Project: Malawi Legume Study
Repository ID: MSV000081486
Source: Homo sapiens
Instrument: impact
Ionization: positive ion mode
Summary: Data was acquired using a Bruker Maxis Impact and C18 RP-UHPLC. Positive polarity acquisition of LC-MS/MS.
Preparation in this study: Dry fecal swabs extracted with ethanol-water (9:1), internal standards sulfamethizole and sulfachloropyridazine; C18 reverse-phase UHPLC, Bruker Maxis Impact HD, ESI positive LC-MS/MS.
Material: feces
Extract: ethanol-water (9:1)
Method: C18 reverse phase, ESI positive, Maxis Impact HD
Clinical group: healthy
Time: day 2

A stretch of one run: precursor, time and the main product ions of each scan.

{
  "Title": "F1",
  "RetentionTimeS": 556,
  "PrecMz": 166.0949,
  "data": [[81.0396,202],[83.0593,330],[84.0470,342],[107.0613,257],[124.0874,7148],[125.0711,789],[125.0896,367],[137.1031,245],[148.0845,557],[166.0979,10000]]
}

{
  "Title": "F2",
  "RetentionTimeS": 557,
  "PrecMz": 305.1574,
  "data": [[87.9739,947],[152.0090,694],[163.0045,820],[170.0273,1924],[190.0177,978],[192.0806,726],[243.0585,1072],[247.1409,1136],[257.1967,851],[305.1594,10000]]
}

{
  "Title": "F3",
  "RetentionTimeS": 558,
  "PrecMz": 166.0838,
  "data": [[84.0435,248],[85.0391,258],[107.0600,634],[108.0632,258],[123.0912,268],[124.0874,10000],[125.0757,1883],[126.1065,228],[137.1205,248],[148.0866,763]]
}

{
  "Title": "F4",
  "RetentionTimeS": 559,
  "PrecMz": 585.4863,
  "data": [[195.9732,1287],[216.9160,1608],[265.2546,1704],[300.1484,1383],[368.9433,1672],[582.3661,5884],[582.8799,3408],[583.3842,3538],[583.8688,1576],[585.4816,10000]]
}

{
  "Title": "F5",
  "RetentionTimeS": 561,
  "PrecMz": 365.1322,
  "data": [[90.9780,2939],[91.9811,880],[158.9622,3621],[163.0783,520],[184.8903,1541],[226.9495,3359],[227.9568,640],[230.9877,920],[293.9041,660],[365.1371,10000]]
}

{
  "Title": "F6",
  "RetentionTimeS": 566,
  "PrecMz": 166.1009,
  "data": [[85.0768,216],[107.0626,495],[120.0482,178],[123.0906,381],[124.0872,8965],[125.0905,476],[131.0850,178],[148.0822,292],[149.0793,159],[166.0986,10000]]
}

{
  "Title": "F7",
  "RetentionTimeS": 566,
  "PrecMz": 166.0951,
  "data": [[108.0480,147],[120.0841,123],[122.0857,123],[123.0934,205],[124.0879,7754],[125.0755,838],[126.0837,170],[148.0881,774],[149.0845,264],[166.0985,10000]]
}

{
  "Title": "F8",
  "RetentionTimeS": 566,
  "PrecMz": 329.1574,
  "data": [[90.9775,4792],[96.0469,706],[123.0382,706],[149.0575,1801],[207.1218,1630],[251.2693,706],[256.1311,900],[261.0717,706],[327.2502,1533],[329.1581,10000]]
}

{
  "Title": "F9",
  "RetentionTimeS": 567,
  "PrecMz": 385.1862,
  "data": [[138.0698,1140],[195.9702,2085],[197.0777,1792],[216.9220,3225],[258.0061,1172],[341.1905,3257],[383.1652,1238],[383.1926,1205],[383.2759,10000],[385.1830,3030]]
}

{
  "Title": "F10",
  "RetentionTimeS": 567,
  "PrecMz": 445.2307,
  "data": [[87.9761,1299],[158.9615,907],[195.9740,1790],[216.9237,1324],[255.1619,883],[338.0210,907],[399.2328,1176],[443.2211,1495],[443.2612,1324],[443.3341,10000]]
}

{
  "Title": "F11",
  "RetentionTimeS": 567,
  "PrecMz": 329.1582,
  "data": [[90.9764,2688],[123.0447,925],[149.0608,1520],[158.9636,859],[175.1160,617],[183.0660,1454],[207.1298,1718],[255.1175,859],[327.1814,1410],[329.1607,10000]]
}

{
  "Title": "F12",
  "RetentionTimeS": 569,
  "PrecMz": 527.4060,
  "data": [[110.1025,771],[181.0788,798],[245.1429,1304],[250.2530,958],[299.1992,1170],[324.2349,825],[327.2285,6729],[337.0900,851],[525.3489,1170],[527.4059,10000]]
}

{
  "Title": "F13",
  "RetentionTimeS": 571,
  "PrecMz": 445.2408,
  "data": [[152.9659,653],[237.1227,693],[310.9759,480],[333.1104,467],[399.1738,520],[399.2335,746],[442.2691,613],[443.2360,640],[443.3329,10000],[445.2396,8198]]
}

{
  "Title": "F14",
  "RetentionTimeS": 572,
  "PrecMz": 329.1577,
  "data": [[87.9788,750],[90.9774,6147],[149.0575,1111],[165.0577,1163],[207.1292,1447],[239.2390,1008],[255.1213,1783],[283.1471,1033],[313.2901,853],[329.1594,10000]]
}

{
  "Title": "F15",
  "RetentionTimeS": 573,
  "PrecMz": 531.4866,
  "data": [[90.9769,1385],[158.9650,2048],[195.9755,1205],[226.9532,2561],[236.9687,527],[359.0685,497],[414.9508,572],[511.0270,557],[529.3284,903],[531.4858,10000]]
}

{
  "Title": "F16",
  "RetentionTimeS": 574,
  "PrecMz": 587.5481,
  "data": [[235.9602,648],[311.3053,648],[337.1043,681],[535.4772,714],[584.3932,781],[584.7409,781],[585.2919,731],[585.4833,665],[585.5411,764],[587.5493,10000]]
}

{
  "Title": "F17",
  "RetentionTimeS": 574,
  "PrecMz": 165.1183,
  "data": [[82.0267,410],[83.0627,804],[84.0441,364],[107.0615,1183],[112.0632,425],[123.0784,395],[124.0872,10000],[125.0684,820],[125.0871,1578],[148.0869,2216]]
}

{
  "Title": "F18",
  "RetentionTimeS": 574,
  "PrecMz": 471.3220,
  "data": [[105.0012,849],[154.9870,955],[164.0853,796],[191.0222,1061],[200.9499,1300],[337.1201,1114],[409.2416,769],[468.3244,1379],[469.3297,1326],[471.3256,10000]]
}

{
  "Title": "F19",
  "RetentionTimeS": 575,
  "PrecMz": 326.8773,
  "data": [[90.9778,10000],[91.0028,1044],[104.0139,1218],[158.9646,8896],[173.9880,1102],[190.0267,1130],[223.9578,986],[251.2084,986],[251.9101,986],[267.1258,1072]]
}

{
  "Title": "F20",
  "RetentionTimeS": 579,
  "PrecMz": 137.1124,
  "data": [[83.0618,659],[91.0541,615],[96.0447,374],[120.0357,549],[122.0842,549],[137.1084,10000]]
}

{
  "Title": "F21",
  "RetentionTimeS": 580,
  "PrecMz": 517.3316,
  "data": [[85.1022,743],[89.0662,584],[145.0479,995],[158.9650,916],[226.9522,774],[242.9200,695],[313.2791,790],[341.2682,1327],[515.3563,10000],[517.3337,2244]]
}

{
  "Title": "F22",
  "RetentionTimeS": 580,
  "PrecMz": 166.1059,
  "data": [[82.0342,227],[83.0593,387],[84.0342,261],[107.0608,420],[108.0642,202],[124.0868,10000],[125.0814,976],[125.9233,219],[139.1284,202],[148.0869,454]]
}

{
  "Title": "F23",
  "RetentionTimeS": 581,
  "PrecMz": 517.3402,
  "data": [[226.9527,731],[235.9632,640],[239.2173,1042],[313.2753,1316],[341.2632,1755],[469.3091,695],[471.1012,695],[472.0196,823],[515.3552,10000],[517.3382,3364]]
}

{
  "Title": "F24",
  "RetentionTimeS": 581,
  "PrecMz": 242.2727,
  "data": [[90.9747,7649],[133.9626,10000],[161.0748,7058],[172.9778,8236],[175.0999,4707],[192.0035,5589],[229.1523,5885]]
}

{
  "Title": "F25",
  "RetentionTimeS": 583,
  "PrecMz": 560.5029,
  "data": [[97.1042,637],[101.0709,673],[226.9503,690],[250.1632,566],[457.2807,655],[515.3254,1151],[516.6962,584],[557.2505,814],[558.4706,1151],[560.4979,10000]]
}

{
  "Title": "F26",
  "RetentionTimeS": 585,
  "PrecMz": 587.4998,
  "data": [[101.0716,570],[195.9703,980],[245.2352,497],[331.2652,497],[332.2704,482],[494.9042,599],[583.9044,643],[584.4131,702],[584.4802,482],[587.4984,10000]]
}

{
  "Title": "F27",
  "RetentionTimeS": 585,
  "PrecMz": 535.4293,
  "data": [[236.2385,251],[252.2668,854],[264.2694,10000],[265.2730,1168],[282.2787,1334],[502.5038,525],[503.5024,269],[520.5090,5015],[521.5151,649],[535.4321,583]]
}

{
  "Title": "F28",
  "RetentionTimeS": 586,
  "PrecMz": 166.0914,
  "data": [[83.0600,330],[84.0444,357],[121.0748,223],[124.0871,10000],[124.1183,267],[125.0786,544],[126.0736,446],[148.0569,169],[148.0878,579]]
}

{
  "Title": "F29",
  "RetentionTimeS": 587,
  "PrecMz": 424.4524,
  "data": [[85.0358,1108],[135.0054,1075],[158.9630,1824],[190.9121,1921],[226.9577,1335],[226.9886,1010],[233.0251,1726],[234.0224,1075],[367.1874,1042],[424.4524,10000]]
}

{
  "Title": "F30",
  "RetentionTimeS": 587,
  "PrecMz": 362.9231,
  "data": [[90.9765,6289],[93.0732,1166],[158.9653,8467],[226.9541,10000],[228.0016,889],[307.1547,1687],[325.6795,951],[361.1450,5859],[361.2305,951],[361.3654,1472]]
}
